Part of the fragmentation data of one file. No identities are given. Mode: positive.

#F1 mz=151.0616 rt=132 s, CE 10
151.0617,100%

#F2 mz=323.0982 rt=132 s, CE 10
173.0436,100%; 262.9969,2%; 281.0080,2%

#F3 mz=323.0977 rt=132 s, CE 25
173.0435,100%; 191.0452,3%

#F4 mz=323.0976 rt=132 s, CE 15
173.0434,100%; 191.0452,2%

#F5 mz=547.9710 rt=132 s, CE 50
96.0438,5%; 118.0257,100%; 119.0291,3%

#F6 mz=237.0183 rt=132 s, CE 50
56.9650,17%; 83.9759,3%; 84.9599,6%; 90.9478,3%
91.0542,3%; 110.0714,6%; 146.0601,8%; 158.0128,3%
166.0176,100%; 176.0230,3%; 184.0281,58%; 193.9595,4%
194.9438,4%; 209.0234,7%

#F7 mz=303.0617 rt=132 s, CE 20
140.0820,3%; 175.0280,4%; 193.0146,9%; 199.0393,40%
201.0073,13%; 217.0499,100%; 218.0098,7%; 219.0181,6%
235.0605,16%; 236.0205,16%; 243.0293,88%; 257.2268,6%
261.0399,19%; 262.0002,4%

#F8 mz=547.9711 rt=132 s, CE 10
96.0439,13%; 118.0258,12%; 197.9827,53%; 293.0199,28%
372.9768,100%; 373.9801,7%; 468.0139,3%; 547.9704,3%

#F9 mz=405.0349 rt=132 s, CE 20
213.0071,30%; 225.0072,42%; 228.9908,100%; 241.0022,16%
243.0174,28%; 259.0132,17%; 259.9863,17%; 268.9971,56%
271.0127,31%; 287.0077,32%; 299.0075,78%; 317.0178,22%
329.0181,21%; 347.0286,17%

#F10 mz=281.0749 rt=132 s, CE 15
188.9695,1%; 209.0236,1%; 212.0836,1%; 238.9549,1%
263.0439,1%; 281.0750,100%

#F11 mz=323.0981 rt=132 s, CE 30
173.0437,100%; 191.0455,7%; 299.0555,4%

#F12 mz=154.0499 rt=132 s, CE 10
136.0397,1%; 154.0500,100%

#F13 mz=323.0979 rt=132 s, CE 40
56.9648,2%; 84.0808,2%; 92.9758,6%; 99.0441,3%
100.0761,5%; 116.9971,2%; 132.9958,8%; 173.0436,100%
176.0016,2%; 180.1023,2%; 191.0454,12%; 281.0448,6%
299.0553,8%

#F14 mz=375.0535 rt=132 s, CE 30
96.0438,4%; 118.0256,4%; 129.1018,4%; 157.0715,2%
181.0715,15%; 194.0233,3%; 196.1076,2%; 199.0210,100%
200.0241,5%; 201.0066,5%; 218.0333,2%; 219.0172,5%
242.1135,4%; 375.0541,2%

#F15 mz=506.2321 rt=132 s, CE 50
96.0437,3%; 117.0692,3%; 133.0878,3%; 148.1114,100%
149.1147,7%; 166.1220,14%

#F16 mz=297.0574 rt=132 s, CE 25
77.0044,7%; 132.0468,86%; 134.0625,21%; 140.0333,5%
151.9826,7%; 156.0759,6%; 176.0369,100%; 178.0526,22%
190.0349,7%; 237.0178,7%; 254.9587,5%; 255.0286,6%
274.0055,12%; 292.0161,7%

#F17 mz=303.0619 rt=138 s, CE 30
139.0068,4%; 157.0177,23%; 169.1171,4%; 175.0042,5%
175.0282,59%; 193.0149,13%; 193.0388,12%; 199.0395,46%
201.0075,36%; 217.0500,100%; 219.0181,14%; 235.0607,16%
236.0204,4%; 243.0294,10%

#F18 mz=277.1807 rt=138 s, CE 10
114.0665,2%; 221.1177,1%; 231.1754,1%; 234.9868,1%
235.1698,1%; 237.0189,8%; 249.0281,1%; 255.0294,16%
259.0029,1%; 259.1371,1%; 259.1699,1%; 273.0403,2%
275.0176,1%; 277.1805,100%

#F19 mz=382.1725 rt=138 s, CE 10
206.0816,1%; 382.1723,100%

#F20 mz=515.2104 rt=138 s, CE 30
112.0507,100%; 258.1088,3%

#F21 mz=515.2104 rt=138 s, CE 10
112.0508,36%; 258.1087,100%; 515.2100,18%

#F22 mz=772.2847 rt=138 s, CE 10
74.9625,2%; 83.9574,3%; 108.0037,4%; 127.0865,2%
133.9089,4%; 202.1173,3%; 242.0449,7%; 298.0014,4%
502.1561,4%; 564.4481,4%; 659.2833,4%; 750.3967,4%
755.1204,4%; 772.2836,100%

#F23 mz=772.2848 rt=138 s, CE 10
66.9175,3%; 113.1015,3%; 137.1593,3%; 173.9828,3%
231.8066,3%; 250.7276,3%; 289.7798,3%; 334.3427,3%
410.3932,3%; 491.8372,3%; 525.7648,3%; 557.1082,3%
567.5509,3%; 772.2841,100%

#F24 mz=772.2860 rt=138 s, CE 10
80.9407,3%; 98.0262,4%; 112.1034,3%; 156.0813,5%
193.9255,4%; 242.0466,11%; 286.1923,4%; 299.8097,5%
311.8647,5%; 363.8227,4%; 552.8474,5%; 577.4518,6%
593.0200,4%; 772.2845,100%

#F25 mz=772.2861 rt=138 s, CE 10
120.9085,3%; 165.9676,5%; 242.0464,6%; 253.8172,3%
276.9484,6%; 343.0496,3%; 343.3600,5%; 362.6997,5%
443.3537,6%; 629.2571,5%; 706.8046,5%; 772.2853,100%

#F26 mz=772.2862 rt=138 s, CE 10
53.9872,5%; 97.9757,5%; 178.2245,7%; 233.1617,4%
320.8099,4%; 352.9796,4%; 452.1400,5%; 605.5240,4%
630.9398,4%; 649.0977,4%; 689.9370,4%; 701.2033,4%
750.0378,5%; 772.2856,100%

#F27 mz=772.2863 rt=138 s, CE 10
141.0892,3%; 151.9258,4%; 156.0783,4%; 190.0444,3%
232.2453,3%; 238.9085,3%; 349.2605,3%; 455.8202,3%
501.6101,4%; 555.3693,3%; 575.1380,3%; 626.2178,4%
754.6755,4%; 772.2861,100%

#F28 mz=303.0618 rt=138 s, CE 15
114.0663,3%; 140.0822,18%; 199.0395,15%; 201.0076,2%
217.0500,25%; 218.0099,6%; 235.0607,4%; 236.0206,8%
243.0294,100%; 257.2264,3%; 261.0400,16%; 262.0002,9%
280.0100,5%; 303.0640,3%

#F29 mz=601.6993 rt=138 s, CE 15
70.0511,3%; 201.8631,3%; 217.1180,8%; 264.9755,4%
274.0919,11%; 292.1032,9%; 312.6815,4%; 375.1248,7%
382.0216,6%; 447.1448,5%; 455.1868,4%; 456.1508,100%
456.6526,32%; 601.6985,18%

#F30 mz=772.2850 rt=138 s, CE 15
63.8955,6%; 139.1037,5%; 245.1735,5%; 264.9752,7%
309.9510,5%; 403.2925,5%; 521.2224,5%; 526.4399,5%
587.0649,6%; 593.1329,5%; 626.2271,5%; 668.7032,6%
754.8396,5%; 772.2838,100%

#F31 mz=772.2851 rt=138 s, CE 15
66.9103,4%; 90.0536,4%; 93.0762,4%; 156.0773,4%
173.9949,4%; 219.0622,4%; 242.0462,5%; 262.1164,4%
264.9753,5%; 327.2593,4%; 483.2117,4%; 580.7585,4%
645.1830,4%; 772.2847,100%

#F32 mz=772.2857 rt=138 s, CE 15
56.8903,5%; 242.0460,11%; 323.6643,6%; 364.0489,5%
426.9422,5%; 480.1586,7%; 488.7498,5%; 542.2508,5%
567.3144,5%; 598.0015,5%; 611.1454,5%; 625.4730,5%
626.2209,7%; 772.2863,100%

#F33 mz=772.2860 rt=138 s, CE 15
52.9883,3%; 71.9124,3%; 116.1090,3%; 194.8403,3%
218.0616,3%; 230.2400,3%; 269.0393,3%; 408.1577,3%
545.9177,3%; 549.3570,4%; 626.2177,8%; 660.5141,4%
761.3196,4%; 772.2851,100%

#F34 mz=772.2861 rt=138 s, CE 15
62.0025,5%; 67.9347,5%; 73.9846,4%; 152.0323,5%
178.2260,13%; 204.0869,6%; 220.0512,4%; 221.0019,5%
242.0464,9%; 255.8281,5%; 388.9977,5%; 559.3523,6%
631.6279,5%; 772.2855,100%

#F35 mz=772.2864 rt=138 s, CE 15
170.8243,4%; 204.0864,4%; 242.0463,7%; 293.2743,3%
417.0399,4%; 480.1570,9%; 504.0017,4%; 536.0549,4%
619.9375,4%; 626.2167,10%; 694.6215,4%; 703.0065,4%
746.6560,4%; 772.2856,100%

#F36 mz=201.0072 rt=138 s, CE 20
74.0966,5%; 75.0999,3%; 84.9599,3%; 137.9643,6%
139.0242,67%; 155.9748,11%; 156.9826,6%; 156.9947,3%
158.9882,100%; 159.9460,4%; 177.0073,3%; 177.9565,9%
182.9992,11%; 201.0098,46%

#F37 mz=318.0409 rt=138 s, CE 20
134.9841,44%; 177.9898,64%; 184.0397,100%; 189.0008,36%
196.0004,39%; 202.0502,93%; 214.0214,49%; 214.9990,50%
233.0098,25%; 242.9810,47%; 257.0447,24%; 258.0049,66%
260.9918,26%; 276.0160,48%

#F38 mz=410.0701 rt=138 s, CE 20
153.0659,4%; 184.0268,10%; 214.0211,31%; 231.9942,11%
232.0319,13%; 276.0380,5%; 276.0656,39%; 280.9986,4%
281.0269,100%; 294.0764,72%; 299.0375,50%; 312.0867,7%
364.0446,7%; 381.9336,3%

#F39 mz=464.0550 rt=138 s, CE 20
214.0213,97%; 224.0595,29%; 232.0311,43%; 242.0704,39%
268.0495,25%; 270.1124,53%; 276.0217,100%; 294.0317,46%
330.0499,56%; 356.0296,30%; 374.0395,24%; 446.0432,78%
446.1433,33%; 464.0533,35%

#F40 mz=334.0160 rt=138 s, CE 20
73.0109,6%; 132.9697,6%; 148.9469,62%; 157.9902,8%
158.0273,11%; 166.9575,24%; 173.9674,19%; 176.9960,6%
191.9780,6%; 200.0119,9%; 204.9732,100%; 218.0228,7%
229.9937,49%; 230.0461,9%

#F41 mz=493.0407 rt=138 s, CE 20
97.9925,3%; 173.9673,4%; 191.9789,3%; 225.0325,24%
229.9938,100%; 230.9954,3%; 243.0428,3%; 259.9096,3%
269.0226,8%; 273.0551,2%; 359.0375,3%; 376.8743,3%
403.0259,3%; 461.2097,2%

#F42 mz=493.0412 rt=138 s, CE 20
102.8480,2%; 173.9677,7%; 191.9774,3%; 197.8767,2%
225.0326,21%; 229.9939,100%; 258.0125,3%; 269.0227,8%
284.7726,3%; 315.0492,3%; 319.9636,3%; 338.6623,2%
375.2959,2%; 428.4388,3%

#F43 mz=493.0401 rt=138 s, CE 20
173.9672,6%; 225.0323,24%; 229.9935,100%; 230.0459,2%
236.1145,2%; 258.0123,3%; 269.0221,7%; 302.0020,3%
315.0465,3%; 359.0361,4%; 403.0260,3%

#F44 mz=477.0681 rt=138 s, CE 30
112.0508,8%; 160.0283,5%; 186.0077,5%; 209.0600,35%
214.0212,100%; 227.0706,47%; 232.0318,49%; 253.0499,31%
271.0605,8%; 276.0217,10%; 297.0398,9%; 299.0740,7%
374.0459,11%; 387.0538,5%

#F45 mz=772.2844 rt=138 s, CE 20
101.8863,3%; 128.9154,3%; 134.0333,3%; 193.0372,3%
211.7673,3%; 262.3074,3%; 299.9133,3%; 326.1888,3%
468.6568,3%; 480.1582,5%; 494.3161,3%; 536.8605,3%
626.2260,22%; 772.2844,100%

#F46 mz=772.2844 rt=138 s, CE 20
77.9235,4%; 178.2246,12%; 182.0732,4%; 240.9617,4%
264.9751,9%; 315.1417,4%; 418.3968,4%; 431.5059,4%
480.1594,8%; 488.1004,4%; 534.1792,4%; 626.2261,20%
754.9602,4%; 772.2847,100%

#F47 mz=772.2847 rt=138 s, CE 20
70.0340,3%; 104.8856,3%; 131.0260,3%; 152.0425,3%
184.0918,3%; 204.0867,3%; 212.2560,3%; 264.9752,5%
265.7551,3%; 480.1588,8%; 534.1770,3%; 626.2251,24%
643.2454,3%; 772.2840,100%

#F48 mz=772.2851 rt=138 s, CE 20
152.0316,6%; 187.1629,5%; 204.0862,5%; 218.1055,5%
243.0510,6%; 252.0577,5%; 264.9753,8%; 320.2829,6%
357.1495,6%; 531.1883,6%; 626.2274,25%; 728.9363,5%
732.4680,6%; 772.2850,100%

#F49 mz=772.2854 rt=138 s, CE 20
127.9725,5%; 178.2269,15%; 195.0877,6%; 200.9376,5%
235.2104,5%; 259.8692,5%; 264.9753,12%; 488.5402,5%
552.2915,5%; 605.9779,6%; 624.4461,5%; 626.2277,28%
633.1260,5%; 772.2843,100%

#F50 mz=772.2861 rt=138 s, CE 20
74.0869,6%; 242.0465,15%; 264.9744,7%; 371.0036,7%
406.2661,7%; 465.2925,6%; 480.1565,15%; 534.1802,9%
536.7023,6%; 626.2283,26%; 710.8315,6%; 744.7054,8%
759.7585,6%; 772.2861,100%

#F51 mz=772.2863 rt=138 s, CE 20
159.9418,3%; 160.0907,4%; 163.1525,5%; 166.8720,5%
434.5156,3%; 480.1574,14%; 498.9372,4%; 501.9590,5%
597.1636,5%; 626.2264,29%; 721.8652,5%; 731.4496,5%
754.6451,5%; 772.2858,100%

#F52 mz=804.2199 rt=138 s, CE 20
215.9958,3%; 264.9750,6%; 273.0838,3%; 309.0265,12%
350.0505,4%; 420.0583,16%; 438.0682,5%; 455.0857,3%
492.0764,3%; 494.0956,3%; 506.0936,3%; 512.0616,4%
512.1060,100%; 658.1642,10%

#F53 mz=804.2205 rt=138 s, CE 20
178.2279,4%; 215.9959,3%; 264.9752,4%; 276.0166,2%
309.0266,11%; 420.0590,14%; 438.0693,3%; 455.0830,3%
492.0801,3%; 494.0973,2%; 506.0952,4%; 512.1062,100%
658.1630,10%

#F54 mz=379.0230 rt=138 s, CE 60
56.9649,25%; 98.9867,19%; 116.0707,6%; 116.9972,39%
135.0078,35%; 163.9779,7%; 180.9804,6%; 181.9886,54%
198.9912,18%; 199.9991,100%; 201.0067,5%; 215.0226,8%
218.0095,10%; 242.0210,4%

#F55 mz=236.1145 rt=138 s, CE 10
220.9774,1%; 236.1145,100%

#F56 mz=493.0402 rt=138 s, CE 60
68.0497,38%; 73.0109,31%; 131.9744,62%; 139.9796,6%
149.9850,15%; 157.9901,100%; 158.9982,9%; 160.0058,8%
173.9672,19%; 176.0007,11%; 191.9780,5%; 199.0168,9%
217.0267,7%; 236.1144,7%

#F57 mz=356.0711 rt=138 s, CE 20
180.0384,83%; 180.0654,4%; 180.1023,77%; 186.0079,5%
199.0218,7%; 214.0213,10%; 221.9844,7%; 230.0341,10%
232.0317,4%; 239.9952,9%; 276.0216,5%; 286.0098,5%
294.0328,4%; 356.0710,100%

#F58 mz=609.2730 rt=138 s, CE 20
62.0072,6%; 101.9326,4%; 104.9323,7%; 106.8759,6%
134.0404,7%; 136.8262,6%; 152.0318,4%; 198.9496,5%
215.2339,7%; 307.1411,5%; 352.1936,7%; 419.9814,6%
453.3010,7%; 609.2736,100%

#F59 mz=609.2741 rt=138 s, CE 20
111.1093,6%; 132.1345,4%; 171.2098,5%; 233.1291,6%
274.0921,20%; 292.1041,6%; 346.2965,6%; 373.1012,6%
383.1102,6%; 494.0296,6%; 516.2442,7%; 525.2015,4%
561.3531,7%; 609.2739,100%

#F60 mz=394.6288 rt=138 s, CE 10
147.0766,37%; 219.0867,42%; 223.0199,14%; 241.0813,11%
315.0392,54%; 322.1011,100%

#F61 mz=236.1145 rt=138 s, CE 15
208.0644,1%; 218.0482,1%; 218.1035,1%; 220.9774,1%
236.1145,100%

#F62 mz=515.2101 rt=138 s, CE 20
112.0508,100%; 258.1088,37%

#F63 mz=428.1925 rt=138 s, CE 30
73.0107,3%; 80.9019,3%; 91.0577,3%; 98.9844,9%
136.0619,5%; 209.0118,3%; 234.1493,21%; 252.1235,5%
252.1599,100%; 295.0017,11%; 299.0850,5%; 359.0298,5%
410.1818,7%; 428.1920,82%

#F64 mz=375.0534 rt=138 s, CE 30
84.0440,3%; 86.0960,2%; 109.0279,2%; 114.0658,3%
129.1018,4%; 130.0494,17%; 147.0761,8%; 181.0716,5%
199.0210,100%; 200.0240,5%; 201.1231,10%; 223.9893,3%
242.1132,5%; 375.0534,3%

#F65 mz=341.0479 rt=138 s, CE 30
70.0636,3%; 116.0692,3%; 155.0803,7%; 165.0147,100%
165.1012,8%; 166.0181,3%; 166.0852,4%; 179.9956,3%
190.0378,4%; 199.0203,6%; 261.0276,12%; 262.0226,9%
279.0383,4%; 299.0544,3%

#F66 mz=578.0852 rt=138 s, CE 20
214.0210,9%; 268.0494,56%; 276.0215,22%; 286.0600,57%
294.0320,10%; 299.0075,7%; 300.0391,12%; 312.0392,13%
318.0316,7%; 358.0634,14%; 402.0533,100%; 434.0431,17%
488.0716,10%; 578.0855,9%

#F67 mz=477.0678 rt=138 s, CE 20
209.0600,25%; 214.0212,85%; 227.0706,32%; 232.0318,36%
253.0499,40%; 276.0217,17%; 297.0397,13%; 299.0740,83%
343.0639,64%; 361.0745,11%; 387.0537,100%; 419.0259,21%
436.0286,14%; 477.0679,37%

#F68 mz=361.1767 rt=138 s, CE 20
185.0923,5%; 228.0616,1%; 229.0651,1%; 254.1179,1%
283.0970,1%; 290.0438,1%; 298.1078,1%; 300.1235,1%
315.1346,6%; 318.0389,2%; 319.0373,1%; 344.1137,1%
361.1765,100%

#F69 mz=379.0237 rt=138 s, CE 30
116.0709,8%; 116.9975,6%; 196.9544,13%; 198.9918,13%
214.9649,12%; 215.0232,8%; 217.1186,8%; 223.0031,100%
224.0110,19%; 239.0344,50%; 241.0136,45%; 242.0215,20%
257.0450,84%; 275.0555,6%

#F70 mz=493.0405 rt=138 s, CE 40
68.0497,16%; 73.0109,24%; 131.9744,7%; 157.9901,77%
173.9672,100%; 176.0005,10%; 191.9778,22%; 199.0166,11%
202.0164,10%; 225.0323,41%; 229.9936,46%; 230.0460,19%
236.1143,12%; 243.0429,14%

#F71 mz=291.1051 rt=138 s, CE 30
84.0444,2%; 84.0810,9%; 84.9597,3%; 85.0285,5%
115.0366,24%; 130.0863,4%; 157.9900,5%; 168.1020,10%
169.1054,11%; 199.0578,100%; 200.8944,3%; 218.9048,4%
220.9058,3%; 291.1056,7%

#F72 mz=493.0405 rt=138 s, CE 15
173.9673,4%; 225.0324,17%; 229.9935,100%; 230.9960,3%
236.1145,7%; 269.0221,12%; 302.0020,5%; 315.0465,9%
317.0544,3%; 359.0361,18%; 359.0894,3%; 403.0261,18%
434.9985,3%; 493.0398,12%

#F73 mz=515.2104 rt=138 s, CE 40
112.0507,100%

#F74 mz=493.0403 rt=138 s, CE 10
225.0322,13%; 229.9933,79%; 236.1140,9%; 269.0217,12%
315.0462,15%; 317.0547,5%; 349.0445,7%; 359.0356,48%
359.0888,11%; 371.1811,4%; 403.0257,67%; 433.0547,4%
434.9976,10%; 493.0396,100%

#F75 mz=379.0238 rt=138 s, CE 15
217.1187,9%; 223.0031,39%; 239.0344,6%; 241.0137,14%
243.0294,3%; 255.0295,3%; 257.0452,10%; 259.1295,2%
295.1296,3%; 299.0670,4%; 318.9915,77%; 337.0020,100%
355.0128,2%; 379.0241,4%

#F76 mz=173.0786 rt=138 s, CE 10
127.0868,1%; 129.9904,1%; 149.9614,1%; 173.0787,100%

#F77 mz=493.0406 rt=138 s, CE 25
157.9902,4%; 173.9674,16%; 191.9779,5%; 225.0324,30%
229.9936,100%; 230.0457,7%; 230.9963,3%; 236.1146,4%
243.0431,3%; 258.0126,3%; 269.0215,4%; 317.0559,2%

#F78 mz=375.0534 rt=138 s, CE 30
130.0491,3%; 151.9786,2%; 153.0653,3%; 181.9893,4%
198.0067,2%; 199.0207,100%; 200.0240,4%; 223.9884,3%
224.9952,4%; 239.9619,5%; 241.9982,2%; 286.0271,2%
333.0402,2%

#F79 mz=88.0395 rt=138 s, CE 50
54.0339,3%; 56.0495,12%; 56.9649,29%; 57.9348,4%
58.9950,2%; 59.9610,8%; 59.9903,9%; 70.9418,12%
71.9904,31%; 72.9982,100%

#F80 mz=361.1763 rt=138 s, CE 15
185.0923,3%; 228.0614,1%; 229.0654,1%; 315.1340,1%
318.0385,1%; 361.1760,100%

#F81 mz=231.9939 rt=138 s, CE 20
111.0443,5%; 142.0176,3%; 142.9878,10%; 146.9790,4%
157.9900,4%; 159.9905,45%; 160.9985,16%; 174.0063,3%
174.1280,13%; 184.0269,100%; 186.0583,3%; 204.0058,3%
214.0538,6%; 215.0375,7%

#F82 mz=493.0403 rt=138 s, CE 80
56.9648,6%; 68.0497,32%; 70.9580,7%; 73.0109,16%
88.9145,12%; 90.9478,8%; 106.9250,8%; 113.9638,15%
131.9744,100%; 132.9821,8%; 140.9872,6%; 149.9850,24%
157.9900,44%; 158.9978,14%

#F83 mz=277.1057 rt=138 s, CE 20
182.9964,4%; 201.0077,5%; 207.0543,5%; 215.0118,1%
220.9776,4%; 221.1176,9%; 231.1419,4%; 231.1746,4%
233.0702,9%; 235.1698,48%; 236.0263,1%; 259.1358,4%
259.1684,2%; 277.1059,100%

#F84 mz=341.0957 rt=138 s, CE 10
165.0157,1%; 170.0423,2%; 178.0533,2%; 190.0529,1%
194.0426,1%; 212.0523,1%; 220.0639,1%; 224.9951,1%
299.0058,1%; 300.0022,1%; 323.0380,3%; 323.0717,3%
341.0958,100%

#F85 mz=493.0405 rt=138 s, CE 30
73.0107,4%; 157.9900,15%; 173.9671,43%; 191.9777,10%
202.0161,2%; 225.0321,42%; 229.9933,100%; 230.0456,10%
236.1144,6%; 243.0425,8%; 257.0041,3%; 258.0125,2%
299.0434,3%; 317.0553,2%

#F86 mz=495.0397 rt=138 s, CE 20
184.0271,17%; 200.0221,4%; 220.9655,6%; 225.0324,4%
228.0170,3%; 229.9937,12%; 231.9941,38%; 238.9759,4%
271.0229,5%; 275.9835,5%; 276.9918,100%; 307.9556,4%
361.0367,8%; 365.9981,5%

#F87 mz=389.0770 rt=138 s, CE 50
56.9644,6%; 84.9594,100%; 102.9699,26%; 120.9805,8%
151.9789,4%; 153.0655,4%; 209.0231,18%; 227.0337,25%
237.0180,2%; 245.0442,2%; 255.0287,3%

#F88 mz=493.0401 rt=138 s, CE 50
68.0496,32%; 73.0109,30%; 131.9744,23%; 157.9900,100%
160.0057,9%; 173.9672,48%; 176.0006,12%; 189.9621,7%
191.9777,13%; 199.0166,14%; 202.0165,8%; 217.0273,9%
225.0320,12%; 236.1146,9%

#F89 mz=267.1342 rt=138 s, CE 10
267.1341,100%

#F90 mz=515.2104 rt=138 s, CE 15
112.0507,89%; 258.1087,100%; 515.2100,3%

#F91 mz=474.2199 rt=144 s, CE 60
95.0242,3%; 112.0507,100%; 211.0755,3%; 229.0859,3%

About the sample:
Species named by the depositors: Homo sapiens
Study: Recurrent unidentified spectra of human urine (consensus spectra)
